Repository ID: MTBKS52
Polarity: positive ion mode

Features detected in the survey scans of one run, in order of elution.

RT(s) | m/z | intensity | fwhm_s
963 | 141.000 | 2.7e1 | 6
963 | 645.623 | 1.7e1 | 5
963 | 581.588 | 2.8e1 | 12
963 | 621.615 | 2.5e1 | 3
963 | 223.992 | 2.1e1 | 3
963 | 715.215 | 1.6e1 | 3
963 | 273.176 | 1.4e1 | 4
963 | 494.819 | 1.2e1 | 4
963 | 470.484 | 1.0e1 | 4
964 | 650.670 | 2.8e1 | 5
964 | 678.695 | 2.7e1 | 11
964 | 609.611 | 2.4e1 | 9
964 | 638.667 | 2.1e1 | 3
964 | 651.652 | 1.9e1 | 5
964 | 520.493 | 1.6e1 | 6
964 | 503.441 | 6.5e0 | 5
965 | 602.575 | 3.0e1 | 11
965 | 623.621 | 2.6e1 | 4
965 | 660.642 | 2.5e1 | 4
965 | 577.563 | 2.2e1 | 7
965 | 111.523 | 3.8e1 | 15
965 | 636.649 | 3.6e1 | 7
965 | 550.549 | 3.0e1 | 3
965 | 619.605 | 2.8e1 | 5
965 | 600.549 | 2.4e1 | 5
965 | 558.491 | 1.4e1 | 5
965 | 170.105 | 1.1e1 | 4
965 | 768.695 | 1.0e1 | 9
966 | 606.603 | 4.1e1 | 12
966 | 524.536 | 2.7e1 | 7
966 | 574.536 | 2.4e1 | 3
966 | 273.170 | 2.3e1 | 4
966 | 512.534 | 2.1e1 | 2
966 | 539.537 | 2.1e1 | 5
966 | 563.545 | 2.1e1 | 5
966 | 628.569 | 1.7e1 | 5
966 | 698.654 | 1.3e1 | 3
966 | 100.964 | 6.1e0 | 4
966 | 406.340 | 2.3e1 | 3
966 | 744.762 | 9.1e0 | 5
966 | 693.744 | 8.5e0 | 5
967 | 591.576 | 3.2e1 | 12
967 | 413.276 | 2.0e1 | 6
967 | 618.594 | 3.6e1 | 6
967 | 632.632 | 3.5e1 | 7
967 | 575.421 | 7.1e0 | 5
967 | 443.357 | 6.6e0 | 4
967 | 158.967 | 6.1e0 | 5
968 | 608.623 | 3.9e1 | 5
968 | 692.703 | 1.4e1 | 6
968 | 105.955 | 1.1e1 | 8
968 | 105.959 | 1.1e1 | 7
969 | 604.584 | 4.0e1 | 8
969 | 636.640 | 3.8e1 | 4
969 | 618.611 | 3.8e1 | 18
969 | 623.645 | 2.9e1 | 4
969 | 536.522 | 2.7e1 | 10
969 | 284.923 | 2.0e1 | 7
969 | 587.529 | 1.6e1 | 3
969 | 170.096 | 8.1e0 | 4
969 | 609.630 | 2.4e1 | 6
969 | 567.584 | 2.1e1 | 4
969 | 115.968 | 1.3e1 | 10
970 | 146.987 | 4.1e1 | 10
970 | 560.520 | 2.9e1 | 5
970 | 319.305 | 2.7e1 | 6
970 | 535.511 | 2.1e1 | 6
970 | 245.881 | 1.7e1 | 6
970 | 762.756 | 8.1e0 | 6
970 | 310.317 | 2.9e1 | 2
970 | 588.561 | 2.9e1 | 5
970 | 637.659 | 2.0e1 | 4
970 | 520.507 | 1.8e1 | 6
970 | 110.016 | 6.1e0 | 5
971 | 140.998 | 3.3e1 | 6
971 | 562.544 | 3.1e1 | 20
971 | 672.656 | 2.1e1 | 13
971 | 680.697 | 1.8e1 | 5
971 | 689.659 | 1.5e1 | 3
971 | 582.601 | 4.1e1 | 4
971 | 574.546 | 3.6e1 | 7
971 | 621.615 | 3.0e1 | 4
971 | 522.510 | 2.3e1 | 7
971 | 273.173 | 2.1e1 | 9
971 | 649.646 | 2.0e1 | 4
971 | 406.336 | 1.9e1 | 4
971 | 555.581 | 1.3e1 | 3
971 | 702.550 | 9.1e0 | 6
972 | 624.642 | 3.3e1 | 6
972 | 663.665 | 2.0e1 | 5
972 | 642.596 | 2.0e1 | 4
972 | 498.514 | 1.8e1 | 4
972 | 182.194 | 1.7e1 | 3
972 | 259.162 | 7.1e0 | 3
972 | 143.964 | 3.6e1 | 10
972 | 550.538 | 3.0e1 | 5
972 | 536.532 | 2.9e1 | 7
972 | 645.612 | 2.8e1 | 3
972 | 603.578 | 2.7e1 | 6
972 | 496.500 | 1.7e1 | 8
972 | 657.603 | 1.5e1 | 6
973 | 650.656 | 2.6e1 | 4
973 | 523.507 | 1.5e1 | 5
973 | 587.536 | 1.5e1 | 6
973 | 719.674 | 1.3e1 | 6
973 | 147.942 | 1.0e1 | 11
973 | 541.444 | 7.2e0 | 9
973 | 567.574 | 2.8e1 | 6
973 | 628.575 | 2.6e1 | 4
973 | 549.514 | 2.0e1 | 4
973 | 124.091 | 1.4e1 | 7
973 | 573.525 | 1.3e1 | 3
973 | 494.483 | 1.2e1 | 8
973 | 492.460 | 1.2e1 | 6
973 | 250.179 | 1.1e1 | 5
973 | 724.679 | 1.1e1 | 4
974 | 602.573 | 3.1e1 | 13
974 | 618.600 | 3.1e1 | 4
974 | 103.960 | 2.4e1 | 16
974 | 639.676 | 1.3e1 | 4
974 | 441.313 | 6.1e0 | 4
974 | 636.650 | 3.1e1 | 13
974 | 619.610 | 2.7e1 | 3
974 | 686.663 | 1.9e1 | 7
974 | 355.297 | 1.4e1 | 5
974 | 331.221 | 1.2e1 | 5
974 | 129.991 | 9.1e0 | 5
974 | 149.937 | 7.8e0 | 5
974 | 185.119 | 4.1e0 | 4
975 | 102.131 | 2.9e1 | 5
975 | 633.159 | 2.5e1 | 4
975 | 589.554 | 2.4e1 | 5
975 | 406.341 | 2.1e1 | 4
975 | 286.913 | 8.0e0 | 5
975 | 634.638 | 3.3e1 | 5
975 | 538.541 | 3.1e1 | 10
975 | 595.607 | 2.9e1 | 6
975 | 616.590 | 2.7e1 | 5
975 | 659.622 | 2.5e1 | 7
975 | 545.482 | 1.0e1 | 5
976 | 604.585 | 3.7e1 | 5
976 | 112.094 | 1.1e1 | 3
976 | 591.582 | 2.3e1 | 4
976 | 548.524 | 2.2e1 | 4
976 | 676.664 | 2.0e1 | 4
976 | 685.652 | 1.2e1 | 3
976 | 102.096 | 1.2e1 | 4
976 | 244.902 | 8.1e0 | 4
976 | 102.068 | 5.4e0 | 5
977 | 540.553 | 2.5e1 | 5
977 | 141.987 | 2.4e1 | 7
977 | 658.644 | 2.3e1 | 4
977 | 598.623 | 1.7e1 | 7
977 | 642.557 | 1.6e1 | 5
977 | 535.505 | 1.5e1 | 5
977 | 336.333 | 2.2e1 | 3
977 | 561.527 | 1.3e1 | 6
978 | 598.522 | 1.4e1 | 5
978 | 716.200 | 1.0e1 | 4
978 | 393.300 | 8.1e0 | 3
978 | 500.524 | 8.1e0 | 5
978 | 605.582 | 2.9e1 | 5
978 | 744.746 | 1.0e1 | 6
978 | 112.089 | 1.0e1 | 4
978 | 397.294 | 5.8e0 | 6
979 | 510.498 | 2.6e1 | 6
979 | 676.694 | 2.0e1 | 4
979 | 820.727 | 9.1e0 | 5
979 | 620.620 | 3.6e1 | 4
979 | 699.587 | 1.5e1 | 5
979 | 520.508 | 1.5e1 | 5
980 | 604.591 | 3.9e1 | 4
980 | 596.613 | 3.4e1 | 14
980 | 589.546 | 2.1e1 | 5
980 | 514.545 | 1.1e1 | 4
980 | 129.990 | 7.1e0 | 4
980 | 634.632 | 3.3e1 | 11
980 | 593.586 | 2.7e1 | 6
980 | 549.519 | 2.5e1 | 9
980 | 591.571 | 2.4e1 | 4
980 | 664.686 | 2.4e1 | 3
980 | 523.514 | 1.4e1 | 5
980 | 101.009 | 4.1e0 | 5
981 | 182.196 | 2.6e1 | 7
981 | 668.632 | 2.6e1 | 5
981 | 658.632 | 2.4e1 | 4
981 | 102.130 | 3.3e1 | 10
981 | 623.632 | 2.2e1 | 3
981 | 453.789 | 1.0e1 | 5
982 | 141.002 | 2.4e1 | 8
982 | 586.553 | 1.6e1 | 7
982 | 587.545 | 1.4e1 | 4
982 | 571.486 | 1.4e1 | 6
982 | 399.325 | 1.3e1 | 8
982 | 359.254 | 1.3e1 | 3
982 | 184.991 | 3.7e1 | 8
982 | 664.667 | 2.6e1 | 4
982 | 171.148 | 1.0e1 | 8
983 | 676.667 | 2.2e1 | 4
983 | 526.550 | 2.1e1 | 3
983 | 638.230 | 1.6e1 | 6
983 | 706.710 | 1.6e1 | 3
983 | 145.963 | 1.3e1 | 5
983 | 355.281 | 1.3e1 | 3
983 | 655.604 | 1.2e1 | 6
983 | 105.958 | 1.2e1 | 8
983 | 143.967 | 3.0e1 | 4
983 | 662.664 | 3.0e1 | 10
983 | 522.509 | 2.2e1 | 6
983 | 521.486 | 1.4e1 | 2
984 | 612.200 | 3.5e1 | 5
984 | 157.085 | 1.4e1 | 8
984 | 616.585 | 2.5e1 | 5
984 | 136.028 | 1.0e1 | 4
984 | 742.738 | 8.1e0 | 8
985 | 621.611 | 3.4e1 | 11
985 | 582.596 | 3.3e1 | 4
985 | 623.618 | 3.1e1 | 4
985 | 650.649 | 3.0e1 | 3
985 | 579.554 | 3.0e1 | 3
985 | 661.644 | 2.5e1 | 3
985 | 615.555 | 1.9e1 | 4
985 | 625.216 | 1.6e1 | 4
985 | 141.986 | 1.4e1 | 4
985 | 658.622 | 2.3e1 | 4
985 | 635.640 | 2.1e1 | 5
985 | 633.627 | 2.1e1 | 4
985 | 496.488 | 1.3e1 | 8
985 | 572.511 | 1.3e1 | 4
985 | 832.634 | 1.1e1 | 3
986 | 624.207 | 2.4e1 | 9
986 | 602.566 | 2.3e1 | 5
986 | 644.609 | 2.1e1 | 6
986 | 535.504 | 1.5e1 | 5
986 | 612.191 | 4.1e1 | 6
986 | 626.554 | 1.3e1 | 3
987 | 604.581 | 4.1e1 | 10
987 | 620.616 | 3.6e1 | 5
987 | 580.576 | 3.5e1 | 3
987 | 619.605 | 2.7e1 | 10
987 | 631.603 | 2.5e1 | 9
987 | 532.486 | 2.0e1 | 6
987 | 546.504 | 1.9e1 | 7
987 | 793.608 | 1.5e1 | 6
987 | 574.542 | 2.8e1 | 6
987 | 644.628 | 2.7e1 | 5
987 | 539.540 | 2.1e1 | 6
987 | 649.625 | 1.7e1 | 4
988 | 610.633 | 2.7e1 | 3
988 | 551.520 | 1.9e1 | 5
988 | 511.512 | 1.3e1 | 5
988 | 628.597 | 2.3e1 | 6
988 | 633.601 | 2.2e1 | 6
988 | 599.541 | 2.0e1 | 2
988 | 563.541 | 1.9e1 | 7
988 | 690.710 | 1.7e1 | 4
988 | 523.504 | 1.6e1 | 5
988 | 105.957 | 1.2e1 | 5
988 | 141.952 | 7.1e0 | 5
989 | 576.556 | 3.4e1 | 6
989 | 591.569 | 2.8e1 | 6
989 | 538.540 | 2.6e1 | 8
989 | 243.891 | 2.1e1 | 3
989 | 339.353 | 1.5e1 | 4
989 | 513.523 | 7.1e0 | 7
989 | 102.131 | 2.9e1 | 2
989 | 625.227 | 1.4e1 | 3
989 | 775.794 | 4.1e0 | 3
990 | 636.633 | 3.5e1 | 4
990 | 568.592 | 3.4e1 | 5
990 | 577.550 | 2.4e1 | 8
990 | 710.678 | 2.1e1 | 4
990 | 124.092 | 9.1e0 | 4
990 | 590.573 | 3.4e1 | 12
990 | 552.556 | 3.1e1 | 4
990 | 617.576 | 1.9e1 | 4
990 | 102.088 | 1.6e1 | 7
990 | 136.028 | 1.4e1 | 3
990 | 561.525 | 1.3e1 | 4
990 | 521.485 | 1.2e1 | 10
990 | 530.475 | 1.0e1 | 6
991 | 610.195 | 3.7e1 | 5
991 | 143.965 | 2.7e1 | 4
991 | 217.109 | 1.8e1 | 4
991 | 654.599 | 1.6e1 | 5
991 | 608.616 | 3.9e1 | 13
991 | 607.593 | 3.2e1 | 4
991 | 512.527 | 1.9e1 | 8
991 | 647.632 | 1.8e1 | 6
991 | 481.458 | 7.1e0 | 3
992 | 524.526 | 2.2e1 | 4
992 | 652.672 | 2.2e1 | 5
992 | 184.989 | 2.0e1 | 3
992 | 601.541 | 1.9e1 | 5
992 | 548.508 | 1.9e1 | 3
992 | 560.523 | 1.9e1 | 4
992 | 525.515 | 1.8e1 | 6
992 | 584.575 | 1.1e1 | 4
992 | 761.741 | 5.1e0 | 5
992 | 562.537 | 3.0e1 | 3
992 | 103.958 | 2.4e1 | 10
993 | 585.514 | 1.4e1 | 5
993 | 443.336 | 1.1e1 | 5
993 | 701.678 | 1.0e1 | 6
993 | 528.549 | 9.4e0 | 8
993 | 610.628 | 3.7e1 | 4
993 | 581.585 | 2.6e1 | 4
993 | 588.545 | 2.5e1 | 4
993 | 567.586 | 2.3e1 | 5
993 | 508.493 | 1.7e1 | 10
994 | 595.601 | 2.7e1 | 9
994 | 538.554 | 2.3e1 | 5
994 | 217.115 | 1.8e1 | 7
994 | 112.085 | 1.2e1 | 4
994 | 500.529 | 1.0e1 | 9
994 | 568.576 | 3.4e1 | 4
994 | 604.584 | 3.1e1 | 3
994 | 157.087 | 1.4e1 | 6
994 | 700.646 | 1.3e1 | 3
994 | 129.994 | 9.7e0 | 4
995 | 648.643 | 3.0e1 | 6
995 | 582.594 | 3.0e1 | 8
995 | 603.570 | 2.3e1 | 8
995 | 589.554 | 2.3e1 | 8
995 | 638.662 | 2.3e1 | 3
995 | 598.640 | 1.6e1 | 4
995 | 542.470 | 6.6e0 | 3
995 | 590.553 | 2.9e1 | 7
995 | 702.703 | 1.8e1 | 4
995 | 170.100 | 1.1e1 | 8
996 | 615.565 | 2.2e1 | 6
996 | 663.638 | 2.2e1 | 4
996 | 574.541 | 1.9e1 | 5
996 | 140.999 | 1.3e1 | 4
996 | 511.496 | 1.1e1 | 7
996 | 259.150 | 1.0e1 | 5
996 | 609.617 | 2.3e1 | 3
996 | 619.612 | 2.1e1 | 4
996 | 184.989 | 1.5e1 | 7
996 | 112.108 | 1.3e1 | 4
996 | 643.565 | 1.1e1 | 6
997 | 632.613 | 3.4e1 | 6
997 | 592.576 | 3.8e1 | 8
997 | 602.575 | 2.9e1 | 4
997 | 710.684 | 1.5e1 | 5
997 | 243.891 | 1.0e1 | 7
998 | 650.656 | 2.9e1 | 10
998 | 406.344 | 2.0e1 | 7
998 | 704.680 | 1.7e1 | 8
998 | 547.522 | 1.5e1 | 6
998 | 102.128 | 3.4e1 | 6
998 | 928.259 | 6.1e0 | 5
999 | 261.152 | 2.7e1 | 3
999 | 619.594 | 2.2e1 | 5
999 | 645.610 | 2.1e1 | 9
999 | 437.358 | 1.9e1 | 5
999 | 429.252 | 1.6e1 | 3
1000 | 566.577 | 3.1e1 | 4
1000 | 636.651 | 2.2e1 | 3
1000 | 565.568 | 2.1e1 | 4
1000 | 612.660 | 1.1e1 | 6
1000 | 173.081 | 7.1e0 | 5
1000 | 656.587 | 1.2e1 | 5
1000 | 141.999 | 6.1e0 | 3
1001 | 605.578 | 2.7e1 | 3
1001 | 784.598 | 2.1e1 | 4
1001 | 129.988 | 1.3e1 | 9
1001 | 634.633 | 3.4e1 | 6
1001 | 564.562 | 2.9e1 | 5
1001 | 644.623 | 2.1e1 | 5
1001 | 686.668 | 1.8e1 | 7
1001 | 601.550 | 1.6e1 | 4
1001 | 450.400 | 5.1e0 | 6
1002 | 273.176 | 3.2e1 | 9
1002 | 550.544 | 3.0e1 | 12
1002 | 664.676 | 2.3e1 | 6
1002 | 265.968 | 1.5e1 | 5
1002 | 143.962 | 1.3e1 | 2
1002 | 112.091 | 1.3e1 | 4
1002 | 618.601 | 3.3e1 | 19
1002 | 582.608 | 3.2e1 | 8
1002 | 650.663 | 2.8e1 | 3
1002 | 103.958 | 1.9e1 | 5
1002 | 570.480 | 1.6e1 | 5
1002 | 531.385 | 1.2e1 | 4
1002 | 693.731 | 1.1e1 | 4
1002 | 519.317 | 8.1e0 | 3
1003 | 580.588 | 3.1e1 | 5
1003 | 551.527 | 1.9e1 | 5
1003 | 659.641 | 1.8e1 | 5
1003 | 670.653 | 1.1e1 | 3
1003 | 504.469 | 7.1e0 | 3
1003 | 243.888 | 7.1e0 | 7
1003 | 146.986 | 3.6e1 | 6
1003 | 553.556 | 2.0e1 | 7
1003 | 716.681 | 1.6e1 | 7
1003 | 681.603 | 1.3e1 | 7
1004 | 566.565 | 2.9e1 | 5
1004 | 581.581 | 2.0e1 | 5
1004 | 671.645 | 1.2e1 | 4
